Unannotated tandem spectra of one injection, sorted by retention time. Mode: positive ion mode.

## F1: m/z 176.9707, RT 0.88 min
msms = {106.9928: 463, 116.9851: 463, 139.9522: 333, 153.9577: 352, 158.9683: 1000, 168.9397: 444}

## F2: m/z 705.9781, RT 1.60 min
msms = {137.0556: 71, 194.8874: 94, 306.9337: 71, 315.9501: 62, 326.7762: 50, 331.9534: 65, 373.9586: 65, 422.2371: 68, 499.9958: 59, 514.6202: 71, 535.9393: 65, 552.8472: 77, 602.0144: 53, 637.9828: 65, 644.0074: 1000, 645.0227: 189}

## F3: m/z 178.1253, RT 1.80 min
msms = {84.9368: 69, 86.0637: 71, 91.0548: 171, 114.9726: 61, 119.0497: 173, 120.0517: 71, 150.1071: 79, 155.0984: 66, 158.9635: 51, 174.9820: 56, 178.1219: 1000}

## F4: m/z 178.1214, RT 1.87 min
msms = {115.9778: 52, 119.0499: 183, 132.0051: 67, 169.9366: 78, 170.9580: 67, 176.0095: 84, 178.1234: 1000}

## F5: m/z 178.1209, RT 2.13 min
msms = {84.9589: 29, 91.0601: 42, 105.0683: 40, 119.0467: 215, 129.0244: 50, 129.9506: 52, 141.9614: 35, 149.0095: 39, 149.9425: 30, 150.0140: 71, 154.9441: 69, 166.9965: 66, 178.1221: 1000}

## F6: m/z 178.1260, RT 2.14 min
msms = {114.9543: 35, 119.0496: 283, 128.9493: 31, 159.9705: 30, 178.1227: 1000}

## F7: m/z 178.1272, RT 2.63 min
msms = {107.9498: 164, 117.0723: 276, 119.0498: 1000, 125.9615: 138, 132.0087: 224, 135.0908: 259, 140.9907: 190}

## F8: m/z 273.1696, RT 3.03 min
msms = {159.1141: 71, 181.0835: 68, 220.9051: 71, 232.1713: 88, 244.0091: 105, 249.1045: 75, 250.9389: 82, 273.1671: 1000}

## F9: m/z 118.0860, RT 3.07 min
msms = {94.9413: 43, 118.0849: 1000}

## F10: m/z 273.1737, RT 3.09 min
msms = {123.1171: 1000, 140.9502: 526, 163.0276: 500, 173.9908: 737, 175.0060: 553, 176.9410: 579, 219.2309: 473, 239.9556: 894, 255.0168: 815, 259.0806: 473}

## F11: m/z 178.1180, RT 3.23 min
msms = {91.0522: 1000, 92.8631: 524, 115.0057: 738, 118.9212: 548, 119.0483: 643, 121.9848: 762, 137.9734: 595, 143.1074: 476, 152.9857: 809}

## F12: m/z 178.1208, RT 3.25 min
msms = {81.0694: 71, 91.0558: 58, 97.9895: 53, 119.0465: 85, 121.0673: 71, 133.0668: 90, 134.9533: 42, 136.9318: 48, 154.9414: 132, 155.9839: 66, 158.9673: 82, 178.1232: 1000}

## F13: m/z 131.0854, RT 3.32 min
msms = {86.0945: 330, 88.9090: 86, 115.0465: 68, 120.9665: 106, 131.0847: 1000}

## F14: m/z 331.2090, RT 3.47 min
msms = {155.0145: 23, 205.9435: 24, 226.1377: 29, 252.8931: 34, 260.0503: 35, 267.0306: 22, 307.0557: 30, 307.2278: 51, 313.1972: 23, 320.9843: 40, 329.1185: 37, 329.1940: 118, 331.2101: 1000}

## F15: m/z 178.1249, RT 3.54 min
msms = {115.0545: 107, 116.9725: 89, 119.0486: 76, 121.0716: 71, 122.0574: 79, 133.0782: 58, 172.9592: 71, 178.1231: 1000}

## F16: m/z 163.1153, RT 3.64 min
msms = {80.9439: 299, 107.0231: 299, 116.9532: 584, 118.9473: 636, 131.0297: 480, 137.0593: 766, 139.9823: 416, 145.1062: 364, 149.9794: 247, 151.0669: 1000}

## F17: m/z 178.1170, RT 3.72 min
msms = {91.0574: 214, 102.1025: 197, 119.0514: 1000, 120.0550: 239, 121.0745: 248, 128.0482: 248, 133.0638: 197, 134.0088: 231, 136.9294: 162, 140.9933: 256, 150.1166: 291, 159.0071: 188, 161.0822: 231, 176.0944: 179}

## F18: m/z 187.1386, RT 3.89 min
msms = {75.0255: 77, 93.0407: 89, 97.9689: 59, 97.9891: 62, 107.0636: 77, 115.0542: 68, 123.0522: 89, 135.0707: 89, 135.9445: 91, 145.1059: 230, 159.0122: 83, 163.0300: 89, 163.1141: 1000, 163.9457: 145, 164.1164: 233, 164.9120: 100, 165.1089: 139}

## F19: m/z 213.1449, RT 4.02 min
msms = {131.9284: 125, 137.9653: 35, 149.9395: 48, 159.0073: 31, 162.0028: 42, 195.1190: 61, 196.0627: 31, 203.0585: 48, 213.1485: 1000}

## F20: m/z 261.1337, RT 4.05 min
msms = {98.9814: 69, 172.9906: 47, 183.1383: 78, 200.1022: 175, 211.9475: 86, 214.9834: 50, 225.9451: 86, 231.0234: 56, 237.1202: 61, 261.1298: 1000}

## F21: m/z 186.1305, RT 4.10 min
msms = {79.0211: 63, 84.9614: 65, 89.0450: 60, 99.0623: 55, 107.0492: 81, 121.0671: 89, 127.0925: 196, 128.9529: 81, 135.0470: 84, 140.9996: 110, 144.9887: 73, 145.1043: 314, 145.9251: 63, 150.9725: 63, 163.1131: 1000, 164.1165: 58, 165.1088: 73, 170.9777: 73, 181.1203: 120, 182.1263: 92, 183.1284: 55, 186.1339: 141}

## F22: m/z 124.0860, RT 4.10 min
msms = {84.0463: 63, 113.9645: 56, 122.0847: 73, 124.0859: 1000}

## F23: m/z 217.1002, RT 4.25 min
msms = {88.9498: 121, 97.9941: 105, 106.0856: 86, 156.0307: 64, 158.0016: 77, 158.9929: 89, 193.0957: 96, 198.1810: 73, 210.9521: 51, 217.1040: 1000}

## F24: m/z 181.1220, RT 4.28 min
msms = {95.0781: 88, 97.9692: 78, 112.0836: 100, 113.9632: 91, 115.9777: 60, 135.0880: 157, 135.1165: 81, 143.9647: 63, 155.9786: 81, 167.0709: 94, 178.0178: 110, 181.1238: 1000}

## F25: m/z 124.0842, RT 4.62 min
msms = {123.0911: 112, 124.0377: 137, 124.0867: 1000}

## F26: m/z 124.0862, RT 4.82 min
msms = {83.0590: 118, 124.0890: 1000}

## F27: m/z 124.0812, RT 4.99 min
msms = {90.9469: 238, 107.0609: 691, 109.9402: 321, 113.9632: 1000, 115.9688: 345, 119.9629: 262}

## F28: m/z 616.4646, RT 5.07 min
msms = {117.0894: 391, 136.1068: 364, 148.9732: 364, 212.9137: 927, 245.9357: 1000, 246.9177: 409, 247.9341: 673, 250.9085: 427, 267.9441: 382, 269.9307: 345, 270.9463: 409, 289.9378: 518, 290.9280: 518, 309.9475: 373, 311.9456: 354, 349.9594: 754, 393.9632: 618, 476.0030: 373, 477.9913: 673, 558.0162: 491, 599.4348: 409, 616.4689: 955}

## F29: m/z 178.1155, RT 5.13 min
msms = {74.9311: 248, 116.0026: 238, 119.0477: 1000, 119.9566: 209, 141.0009: 248, 153.9574: 228, 153.9746: 343, 159.0138: 324, 160.1129: 352}

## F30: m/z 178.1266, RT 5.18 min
msms = {91.0538: 61, 98.0170: 44, 119.0501: 248, 130.0799: 46, 139.0500: 68, 142.9688: 46, 178.1228: 1000}

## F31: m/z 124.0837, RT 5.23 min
msms = {100.9525: 110, 124.0874: 1000}

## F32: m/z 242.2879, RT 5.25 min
msms = {85.1016: 89, 97.9936: 71, 101.9485: 74, 133.0432: 77, 189.9687: 80, 195.1126: 53, 208.9085: 71, 237.9093: 53, 240.1131: 65, 242.2854: 1000}

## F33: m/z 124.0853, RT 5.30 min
msms = {83.0593: 48, 84.0450: 159, 113.9484: 77, 124.0849: 1000}

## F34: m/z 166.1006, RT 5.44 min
msms = {84.9600: 299, 124.0866: 1000, 125.0816: 236, 125.9635: 197, 125.9861: 150, 143.9780: 142}

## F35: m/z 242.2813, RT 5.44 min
msms = {158.9514: 66, 175.0404: 80, 176.9200: 135, 199.8586: 90, 218.0379: 62, 218.9034: 56, 222.1109: 108, 242.2841: 1000}

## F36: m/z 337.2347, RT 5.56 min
msms = {112.1252: 34, 121.0248: 43, 125.0323: 31, 130.9763: 31, 151.1488: 38, 151.9745: 36, 152.9534: 34, 176.1321: 48, 194.1262: 46, 206.1201: 41, 228.1588: 39, 293.0809: 39, 296.1181: 27, 296.1421: 48, 331.8321: 39, 335.2115: 72, 337.2319: 1000}

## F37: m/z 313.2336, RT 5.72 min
msms = {100.0803: 60, 135.1122: 77, 159.9670: 42, 166.0941: 51, 167.0237: 72, 184.1057: 53, 188.9820: 49, 213.1135: 77, 226.9468: 49, 244.9225: 65, 252.7990: 49, 254.8472: 74, 257.2630: 44, 260.0540: 56, 279.2264: 49, 289.1254: 44, 294.0544: 49, 295.2141: 42, 296.2253: 53, 297.2325: 65, 311.2190: 137, 313.2344: 1000}

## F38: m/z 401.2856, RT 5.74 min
msms = {125.0205: 127, 161.1327: 95, 213.0966: 127, 226.0172: 121, 258.1202: 70, 260.8210: 114, 273.2199: 76, 307.9755: 102, 317.1702: 70, 319.2099: 79, 321.1891: 70, 330.0397: 86, 330.7859: 95, 359.2119: 73, 361.0438: 73, 363.1315: 121, 367.0064: 270, 367.9986: 117, 370.0388: 73, 388.0132: 76, 399.2703: 194, 401.2879: 1000}

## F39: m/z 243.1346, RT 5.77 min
msms = {81.0697: 141, 95.0886: 119, 99.1148: 130, 156.9697: 119, 162.0983: 114, 178.9975: 119, 196.9419: 97, 197.7978: 92, 213.0841: 108, 243.1370: 1000}

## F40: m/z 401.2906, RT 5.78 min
msms = {85.0263: 54, 151.9791: 65, 182.9903: 59, 199.0758: 41, 203.1001: 41, 237.9135: 41, 246.1443: 46, 254.9288: 54, 259.0977: 67, 311.1536: 39, 312.1883: 35, 325.9856: 39, 343.2527: 52, 356.9893: 56, 367.9969: 82, 377.0075: 69, 378.2387: 43, 385.3242: 43, 399.1807: 50, 399.2745: 52, 399.3133: 87, 401.2864: 1000}

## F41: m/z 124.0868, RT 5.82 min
msms = {116.9683: 31, 124.0858: 1000}

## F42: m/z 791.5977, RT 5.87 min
msms = {117.0903: 934, 134.9730: 262, 168.0410: 426, 176.1413: 525, 184.0736: 361, 361.1554: 393, 369.2793: 295, 413.2155: 361, 415.9119: 312, 457.0773: 328, 480.0250: 312, 480.9569: 328, 492.8246: 312, 524.3898: 328, 709.9946: 328, 727.1641: 328, 729.9285: 262, 732.8793: 262, 772.0489: 262, 791.5881: 1000}

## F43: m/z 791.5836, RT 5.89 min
msms = {113.0573: 482, 117.0915: 1000, 140.9943: 389, 157.1215: 574, 175.1341: 740, 195.0224: 555, 201.1441: 370, 214.9785: 370, 321.0737: 537, 324.8570: 482, 336.2978: 445, 348.1714: 759, 379.8268: 648, 407.2849: 500, 435.0809: 482, 440.0769: 611, 505.3405: 370, 742.4968: 463, 747.0015: 389, 752.9922: 426, 773.5267: 518, 774.5491: 814}

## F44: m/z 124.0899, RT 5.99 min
msms = {97.0785: 54, 124.0872: 1000}

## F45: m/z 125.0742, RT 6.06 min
msms = {83.0593: 1000, 84.9609: 880, 116.9716: 760}

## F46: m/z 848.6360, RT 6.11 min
msms = {117.0887: 1000, 128.9553: 245, 164.9915: 184, 168.0405: 163, 178.0723: 184, 199.1486: 204, 233.1713: 245, 282.9221: 367, 349.1738: 255, 362.8574: 265, 459.1939: 194, 472.9894: 184, 485.0648: 265, 663.2404: 265, 666.9282: 184, 754.3428: 173, 787.9669: 357, 816.9299: 286, 831.5683: 326, 831.6143: 388, 835.6026: 235, 848.6392: 612}

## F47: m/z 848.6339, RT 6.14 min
msms = {172.0978: 229, 175.1351: 583, 218.9568: 240, 232.0652: 240, 233.0814: 292, 233.1814: 188, 338.7348: 167, 344.2249: 354, 502.9457: 229, 580.2187: 167, 595.2971: 188, 683.0615: 188, 726.9392: 167, 805.0103: 219, 818.3611: 448, 820.8641: 240, 823.8876: 177, 833.5683: 177, 848.6426: 1000}

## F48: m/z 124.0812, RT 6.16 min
msms = {82.0644: 367, 96.0442: 469, 109.0804: 674, 113.9627: 1000}

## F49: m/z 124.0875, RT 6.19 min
msms = {115.9648: 44, 124.0871: 1000}

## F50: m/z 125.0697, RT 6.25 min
msms = {83.9289: 198, 125.0723: 1000}

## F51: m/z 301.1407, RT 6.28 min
msms = {123.1181: 651, 135.1130: 558, 140.0800: 442, 179.0788: 698, 179.1432: 442, 216.1401: 372, 220.2168: 442, 227.1312: 372, 243.0215: 651, 282.2298: 511, 283.1820: 1000, 285.1841: 837, 295.8958: 582}

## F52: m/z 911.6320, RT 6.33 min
msms = {83.0850: 41, 184.0724: 48, 199.0672: 42, 387.0816: 42, 399.1715: 48, 468.2670: 42, 490.2979: 34, 545.3768: 55, 574.9637: 48, 702.0171: 35, 757.1880: 49, 887.9443: 41, 894.0001: 37, 897.4980: 39, 907.6927: 81, 908.9788: 49, 909.1944: 28, 909.5804: 34, 911.6301: 1000}

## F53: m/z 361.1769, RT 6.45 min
msms = {81.0703: 95, 125.0915: 98, 133.0316: 75, 135.1188: 62, 145.0690: 128, 147.0336: 79, 150.1333: 72, 158.9684: 79, 177.0869: 72, 188.0123: 193, 195.1217: 144, 233.1828: 118, 245.1472: 75, 251.2384: 98, 255.8685: 92, 313.0978: 72, 327.2670: 115, 327.6722: 69, 342.2345: 59, 359.2164: 125, 359.2613: 121, 361.1756: 1000}

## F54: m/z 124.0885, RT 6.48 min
msms = {84.0548: 44, 90.9470: 68, 99.9468: 40, 107.0551: 33, 124.0869: 1000}

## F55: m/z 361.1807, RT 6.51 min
msms = {80.9512: 69, 95.0849: 56, 129.0355: 53, 135.1156: 74, 141.0683: 66, 158.9634: 56, 160.0315: 64, 171.0357: 72, 177.1099: 85, 199.0602: 61, 215.0395: 42, 248.1158: 103, 251.2938: 101, 289.1694: 53, 323.9466: 58, 327.2702: 96, 328.2808: 50, 359.2309: 88, 359.2669: 156, 361.1775: 1000}

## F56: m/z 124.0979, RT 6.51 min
msms = {80.0586: 1000}

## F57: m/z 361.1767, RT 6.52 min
msms = {77.0051: 74, 131.9635: 59, 133.0315: 39, 164.9185: 76, 187.0807: 79, 219.9857: 42, 251.2379: 62, 295.0039: 89, 297.2466: 52, 306.1850: 52, 317.0977: 59, 342.2526: 118, 359.2142: 54, 361.1762: 1000}

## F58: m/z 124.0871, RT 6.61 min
msms = {113.9653: 32, 124.0859: 1000}

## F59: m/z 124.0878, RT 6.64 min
msms = {99.9485: 50, 124.0853: 1000}

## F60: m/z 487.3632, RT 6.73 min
msms = {142.9452: 89, 184.0617: 53, 187.0972: 40, 243.1564: 36, 291.8699: 34, 327.9624: 42, 331.9462: 30, 332.0030: 36, 365.2297: 59, 371.1621: 34, 385.0246: 53, 413.2888: 30, 416.2748: 38, 447.0024: 46, 451.0614: 34, 482.2136: 55, 487.3612: 1000}

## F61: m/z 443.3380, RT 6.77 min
msms = {117.0871: 44, 133.0855: 30, 189.0902: 19, 203.1485: 38, 206.0829: 22, 229.9961: 27, 264.8566: 30, 322.8453: 25, 347.1467: 25, 421.2802: 19, 439.8036: 27, 441.1628: 45, 443.3340: 1000}

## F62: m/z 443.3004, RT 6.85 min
msms = {82.9440: 111, 97.0677: 189, 114.0120: 138, 130.0503: 97, 303.1385: 129, 323.2562: 120, 349.1089: 88, 399.2296: 92, 409.0809: 111, 441.1191: 74, 441.1493: 120, 443.2998: 1000}

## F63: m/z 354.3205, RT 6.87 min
msms = {75.0270: 363, 89.0412: 250, 95.0140: 175, 109.0480: 137, 109.1022: 194, 111.0615: 144, 117.0707: 250, 129.0706: 125, 164.9308: 144, 173.0811: 219, 181.0896: 162, 195.2047: 200, 215.1868: 162, 216.8767: 144, 227.1172: 150, 228.9302: 137, 269.2397: 144, 277.0989: 213, 303.9150: 119, 331.3046: 1000, 332.3044: 331, 335.2952: 200}

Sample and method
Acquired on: maXis
Study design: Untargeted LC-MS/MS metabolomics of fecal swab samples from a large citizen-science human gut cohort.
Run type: blank
Dataset: AmericanGut3K dataset
